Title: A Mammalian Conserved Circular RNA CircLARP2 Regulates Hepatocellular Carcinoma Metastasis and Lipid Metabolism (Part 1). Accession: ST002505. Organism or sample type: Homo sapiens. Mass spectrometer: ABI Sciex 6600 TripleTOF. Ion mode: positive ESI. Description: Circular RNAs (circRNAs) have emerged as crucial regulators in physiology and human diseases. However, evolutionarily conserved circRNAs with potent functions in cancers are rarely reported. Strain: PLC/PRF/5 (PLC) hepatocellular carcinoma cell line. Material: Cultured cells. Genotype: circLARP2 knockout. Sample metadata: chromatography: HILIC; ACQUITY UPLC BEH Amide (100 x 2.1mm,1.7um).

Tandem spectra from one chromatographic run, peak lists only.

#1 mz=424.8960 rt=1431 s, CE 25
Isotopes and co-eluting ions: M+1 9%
Ion m/z	intensity
378.8396	5
374.8591	7
356.8482	9
328.8638	5
288.9214	66
220.9340	100
96.9219	4
90.9770	58

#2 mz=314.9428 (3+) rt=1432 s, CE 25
Ion m/z	intensity
310.9578	5
298.2462	11
292.9474	5
291.9281	13
286.9218	5
280.2344	13
273.9169	12
268.9107	100
264.8694	8
259.1895	26
250.9003	67
246.9458	6
246.8600	7
232.8903	10
224.9217	9
203.1273	45
184.8888	7
164.9199	7
139.1117	11
121.1013	5
90.9769	10
80.9484	5

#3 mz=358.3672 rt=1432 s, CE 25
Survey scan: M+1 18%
Ion m/z	intensity
358.3673	100
339.9042	2
316.8904	1
298.9208	2
298.8765	5
290.9756	1
222.9869	1
222.9372	1
221.9371	3
220.9336	4
217.8865	1
170.9580	1
168.9632	2
164.9201	1
161.0181	2
152.9464	1
131.9136	1
92.8860	1
90.9770	9
82.9455	1
80.9481	2

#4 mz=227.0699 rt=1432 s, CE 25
Ion m/z	intensity
186.0430	4
167.0126	6
163.0274	10
158.9638	18
143.9966	30
125.9862	18
102.9705	6
90.9769	100
84.9601	38

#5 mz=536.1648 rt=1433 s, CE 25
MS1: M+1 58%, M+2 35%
Ion m/z	intensity
503.1066	10
467.8189	9
417.8418	6
415.0359	25
399.8334	6
359.0268	11
344.9745	6
330.8448	19
324.8942	5
301.8071	5
299.0609	100
281.0507	12
262.9225	10
239.0948	7
223.0630	5
220.9335	5
214.0839	5
214.0641	5
167.0553	19
149.0447	7
90.9769	28
80.9481	8

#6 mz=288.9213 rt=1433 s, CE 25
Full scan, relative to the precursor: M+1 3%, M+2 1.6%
Ion m/z	intensity
220.9340	56
90.9769	100

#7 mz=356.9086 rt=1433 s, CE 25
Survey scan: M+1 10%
Ion m/z	intensity
288.9211	47
220.9340	100
158.9637	6
90.9769	64

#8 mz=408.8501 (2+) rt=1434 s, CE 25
Ion m/z	intensity
651.1859	4
350.8920	16
340.8623	41
336.8006	5
300.9153	8
282.9040	28
278.8925	11
272.9423	6
220.9338	12
217.6847	5
210.9060	4
195.1208	6
158.9633	8
107.9665	11
90.9770	36
80.9482	100

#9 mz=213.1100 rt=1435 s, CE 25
Ion m/z	intensity
213.1127	100
197.0944	45
196.0862	12
195.1368	2
177.0910	3
88.0761	8
82.9451	2

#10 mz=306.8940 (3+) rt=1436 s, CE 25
Ion m/z	intensity
289.1786	8
260.8874	8
238.9068	19
216.8989	7
158.9639	9
90.9769	100

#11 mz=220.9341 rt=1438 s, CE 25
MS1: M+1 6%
Ion m/z	intensity
90.9769	100

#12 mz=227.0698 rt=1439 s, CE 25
Ion m/z	intensity
186.0427	5
167.0126	8
163.0271	10
162.0073	4
158.9637	16
143.9965	31
125.9861	18
102.9705	7
90.9769	100
84.9600	38

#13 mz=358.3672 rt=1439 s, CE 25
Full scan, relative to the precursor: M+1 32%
Ion m/z	intensity
358.3674	100
340.3583	2
339.9023	1
316.8869	1
298.8771	6
291.0522	1
288.9220	1
221.9378	2
220.9344	3
170.9574	1
168.9639	2
161.0188	1
116.0527	1
90.9769	8
82.9457	1
80.9483	2

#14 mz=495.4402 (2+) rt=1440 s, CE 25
Ion m/z	intensity
495.4408	100
439.2023	38
436.8932	17
395.8534	11
383.1402	17
377.8401	7
369.7996	6
359.8181	9
336.8020	39
319.8007	8
318.7918	26
282.9060	5
239.2363	6
220.9344	6
183.1741	8
123.1166	5
109.1012	11
95.0859	13
90.9768	11
85.1015	11
83.0857	5
81.0703	7

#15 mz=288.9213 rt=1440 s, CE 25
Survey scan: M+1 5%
Ion m/z	intensity
220.9339	58
90.9769	100

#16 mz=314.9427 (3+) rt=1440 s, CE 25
Ion m/z	intensity
310.9595	5
298.2457	12
291.9270	13
286.9220	7
280.2348	12
273.9158	13
268.9107	100
264.8685	9
259.1897	26
250.9003	77
246.9455	5
246.8593	6
232.8897	14
224.9205	9
206.9098	5
203.1273	47
184.8904	4
164.9201	8
139.1113	9
121.1008	5
90.9767	11
80.9478	7
